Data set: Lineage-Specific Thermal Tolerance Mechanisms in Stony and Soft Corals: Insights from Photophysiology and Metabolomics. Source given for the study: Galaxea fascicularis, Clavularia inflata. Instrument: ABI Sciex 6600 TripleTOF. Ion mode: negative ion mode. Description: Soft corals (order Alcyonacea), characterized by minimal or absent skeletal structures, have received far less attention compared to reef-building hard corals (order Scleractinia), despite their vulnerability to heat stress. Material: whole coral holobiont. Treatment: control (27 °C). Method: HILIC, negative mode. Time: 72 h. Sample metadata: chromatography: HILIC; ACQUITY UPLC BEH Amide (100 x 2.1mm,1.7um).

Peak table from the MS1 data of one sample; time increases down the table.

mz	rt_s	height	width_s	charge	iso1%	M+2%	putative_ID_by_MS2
931.6138	185	3.9e4	5	1	46	11
399.2602	185	3.6e4	6	1	22	-
596.4257	185	9.7e4	4	1	26	6
595.3808	185	5.5e4	2	-	-	-
229.0022	185	5.1e4	3	-	-	-
71.0139	185	3.7e4	3	-	-	-
190.0541	186	6.7e4	3	1	9	-	N-acetyl-dl-methionine, C7H13NO3S [M-H]-
652.3686	186	4.6e4	3	1	38	10
581.3941	186	5.0e4	4	-	-	-
641.5024	187	3.2e5	4	1	45	14
530.3002	187	6.8e4	5	1	27	39
1049.6820	187	6.8e4	3	1	66	22
544.3520	187	6.5e4	5	1	26	36
528.3079	187	3.9e4	3	1	32	-	LPE 22:4, C27H48NO7P [M-H]-
712.3349	187	3.7e4	4	1	31	11
554.3468	188	3.0e6	4	1	29	7
568.3980	188	2.6e6	3	1	30	8
673.4924	188	3.9e5	3	1	39	9
494.3603	188	2.4e5	4	1	29	4
1063.7288	188	1.1e5	3	1	59	13
229.1552	188	5.8e4	4	1	13	-
557.3359	188	5.2e4	4	-	-	-
696.3564	188	4.5e4	4	1	47	-
462.2241	188	4.3e4	9	-	-	-
143.0710	188	4.1e4	5	-	-	-	C7H11O3-
710.4075	188	4.0e4	4	1	49	23
480.3090	188	7.1e5	5	1	28	5
566.3810	188	3.7e5	3	1	32	-
741.3754	188	7.6e4	3	1	40	14
755.4276	188	7.1e4	3	1	33	10
246.0438	189	2.0e5	6	1	11	6	C9H12NO5S-
168.0665	189	1.7e5	4	1	10	-	C8H10NO3-
202.0538	189	1.5e5	4	1	11	5
1035.6974	189	7.4e4	3	1	56	17
1049.7466	189	6.2e4	3	1	84	-
493.0926	189	4.9e4	3	1	19	9
492.3443	189	4.6e4	4	1	25	-
138.0556	189	4.1e4	4	-	-	-
975.4873	190	8.1e4	4	1	56	51
961.6621	190	6.2e4	3	1	57	15
1186.5592	190	4.8e4	4	1	71	31
999.5320	190	4.0e4	5	1	64	20
727.3954	190	1.2e5	5	1	36	13
478.2928	190	9.9e4	4	1	22	-	LPE 18:1, C23H46NO7P [M-H]-
516.3207	191	7.3e4	4	1	26	32
540.3672	192	7.1e6	4	1	29	7
1021.7213	192	4.3e5	3	1	54	21
947.6820	192	1.7e5	3	1	52	15
543.3575	192	1.2e5	4	-	-	-
939.5105	192	1.2e5	7	1	56	19
682.3785	192	1.2e5	4	1	49	27
698.3552	192	9.0e4	5	1	33	8
426.1061	192	7.5e4	6	1	16	9
526.3486	192	6.3e4	4	-	-	-
622.3660	192	4.2e4	4	1	31	-
527.3470	192	3.9e4	4	-	-	-
395.2558	192	3.8e4	4	1	19	-
466.3302	192	2.2e6	4	1	25	4	C23H49NO6P-
538.3500	192	4.3e4	3	1	29	-
452.2773	192	4.0e4	2	1	27	-
464.3135	193	3.9e5	4	1	25	-
1002.5051	193	8.3e4	3	1	61	20
300.0392	193	3.8e4	3	-	-	-
143.0710	193	3.6e4	4	1	9	-
452.3112	194	4.0e4	4	1	22	-
438.2992	196	9.6e5	4	1	25	4
596.2866	196	3.6e4	4	1	32	14
202.0277	198	4.5e4	52	-	-	-
155.0019	203	5.0e4	3	1	4	7	C3H7O5S-
151.0264	206	1.4e5	7	1	8	1
733.3651	207	1.2e5	4	1	45	19
673.3439	207	9.5e4	5	1	38	14
736.3408	207	3.8e4	4	1	40	15
359.0145	209	5.4e4	50	1	26	22
374.9920	209	3.8e4	49	1	13	-
304.0491	209	3.6e4	4	1	12	7
217.0037	212	2.7e5	57	-	-	-
201.0261	212	2.1e5	59	-	-	-
203.0237	212	3.5e4	52	-	-	-
280.0496	215	5.8e4	4	1	13	7
776.5079	217	8.5e4	3	1	46	15
189.0412	220	2.1e5	3	1	7	2	C7H9O6-
557.3303	222	7.7e4	5	1	32	6
647.3131	223	3.9e4	4	1	36	10
280.0498	225	5.5e4	4	1	12	7
572.2986	227	6.5e4	11	1	37	10
152.0391	230	2.4e5	5	1	6	6
226.0759	230	1.2e5	5	1	10	-
524.2981	230	8.0e4	5	1	29	7
256.0860	230	7.3e4	5	1	12	7	C8H18NO6S-
182.0490	230	5.5e4	6	1	7	9	C5H12NO4S-
619.3124	232	6.4e4	4	1	31	13
599.3195	233	5.7e4	3	1	32	-
248.9742	243	4.6e5	79	-	-	-
359.0146	256	4.6e4	11	1	27	-
288.0765	258	3.5e4	6	1	14	3
218.1033	259	4.1e4	5	1	14	3
130.0878	261	5.3e5	8	1	7	1
176.0925	262	1.4e5	6	1	10	1
878.5652	262	8.0e4	4	1	49	31
761.4862	262	6.4e4	4	1	39	23
527.3277	262	4.7e4	5	1	24	-
293.1712	262	4.6e4	6	-	-	-
995.6442	262	4.2e4	4	1	52	33
644.4066	262	4.2e4	5	1	31	-
217.0037	268	3.1e5	22	1	9	-
201.0262	268	2.7e5	26	1	20	17
359.0147	269	6.6e4	16	1	26	20
374.9922	269	4.6e4	15	1	12	5
283.1302	272	1.4e5	4	1	16	2
154.0182	282	2.0e5	5	1	5	5	C3H8NO4S-
232.1192	283	3.6e4	5	1	12	3
268.9981	285	2.2e5	3	1	8	7
586.3204	285	5.8e4	3	1	32	6
367.1057	287	7.3e4	8	1	17	-
667.1398	297	8.2e4	3	1	27	12
429.1353	300	3.9e4	6	1	18	4
675.3683	304	7.5e4	4	1	33	8
612.3721	304	4.1e4	4	-	-	-
613.3595	305	4.8e4	3	1	29	6
679.3048	309	6.8e4	5	1	36	8
253.0930	311	5.0e4	5	1	12	3
476.2356	311	4.9e4	4	1	29	7
514.2624	312	3.9e4	3	1	31	10
489.1718	318	1.1e5	3	1	25	-
244.0830	319	1.1e6	3	1	12	2	C10H14NO6-
569.2494	319	5.2e4	6	1	29	-
150.0559	319	4.0e4	3	1	8	-
683.4446	320	3.5e4	4	1	38	7
156.9912	328	2.1e5	7	1	5	-
392.8794	328	5.5e4	5	1	10	-
350.8697	328	3.3e4	7	1	6	34
294.9032	328	6.2e4	7	1	7	-
334.8383	328	3.7e4	8	1	5	-
394.8687	328	3.5e4	7	1	9	-
296.8902	328	3.4e4	5	-	-	-
236.8618	329	7.7e4	11	1	3	24
647.2042	333	3.9e4	5	1	30	7
587.1840	334	1.5e5	5	1	25	7
515.3202	337	8.3e4	6	1	27	5
259.1304	341	4.1e4	4	1	14	-	C11H19N2O5-
308.0996	344	2.9e5	4	1	13	3	C11H18NO9-
337.0778	348	1.3e5	3	1	14	3
243.0988	349	1.3e5	4	1	12	-	C10H15N2O5-
295.0064	349	6.4e4	3	1	13	11
317.0559	350	1.0e6	3	1	10	6	C9H17O10S-
341.1090	353	5.2e4	4	1	14	3
188.9394	355	4.4e4	4	-	-	-
270.9424	355	5.2e4	4	1	4	-
392.9373	355	3.6e4	4	1	8	-
286.9734	356	8.7e4	6	1	6	-
434.9480	356	7.7e4	5	1	10	-
352.9453	356	6.5e4	5	1	6	-
204.9705	356	5.5e4	5	-	-	-
474.9398	356	3.6e4	5	1	17	-
368.9762	357	1.3e5	11	1	8	-
516.9512	357	8.3e4	11	1	13	-
622.9148	357	4.8e4	5	1	14	-
556.9430	357	4.6e4	5	1	35	6
598.9535	358	1.4e5	9	1	13	4
704.9176	358	6.2e4	9	1	16	7
638.9450	358	6.2e4	9	-	-	-
181.0088	359	9.3e4	11	-	-	-
786.9203	359	7.5e4	8	1	19	-
720.9485	359	6.3e4	8	-	-	-
659.9523	359	3.6e4	7	-	-	-
827.9202	359	3.3e4	7	-	-	-
950.9276	360	1.1e5	6	1	27	8
868.9240	360	1.0e5	7	1	22	7
802.9525	360	9.5e4	7	-	-	-
884.9552	360	9.4e4	7	1	73	13
639.9541	360	6.5e4	7	-	-	-
815.9421	360	6.2e4	5	1	16	-
99.0063	360	4.9e4	11	-	-	-
741.9557	360	4.6e4	6	-	-	-
700.9528	360	3.9e4	6	-	-	-
1056.8941	360	3.7e4	6	1	27	-
938.9475	360	3.6e4	4	1	34	-
908.9167	360	3.4e4	8	-	-	-
410.9866	360	6.3e5	8	1	12	3
328.9839	360	2.7e5	10	-	-	-
263.0122	360	2.7e5	8	1	7	1
762.9597	360	2.7e5	6	1	18	-
696.9884	360	2.4e5	7	1	29	6
926.9668	360	2.3e5	6	1	24	8
778.9908	360	2.0e5	6	1	36	7
860.9926	360	1.2e5	6	1	37	9
803.9609	360	9.3e4	5	1	17	-
966.9577	360	8.6e4	6	1	58	13
774.9410	360	5.2e4	6	1	19	-
1048.9607	360	5.1e4	6	1	48	15
688.9723	360	5.1e4	5	1	9	-
832.9836	360	4.3e4	4	-	-	-
733.9382	360	4.0e4	7	1	14	-
141.0173	361	2.8e6	7	1	5	1
305.0236	361	1.9e6	6	1	9	2
387.0262	361	1.7e6	6	1	12	3
469.0288	361	1.1e6	5	1	15	4
551.0314	361	1.1e6	4	1	17	5
223.0200	361	9.4e5	6	1	8	1
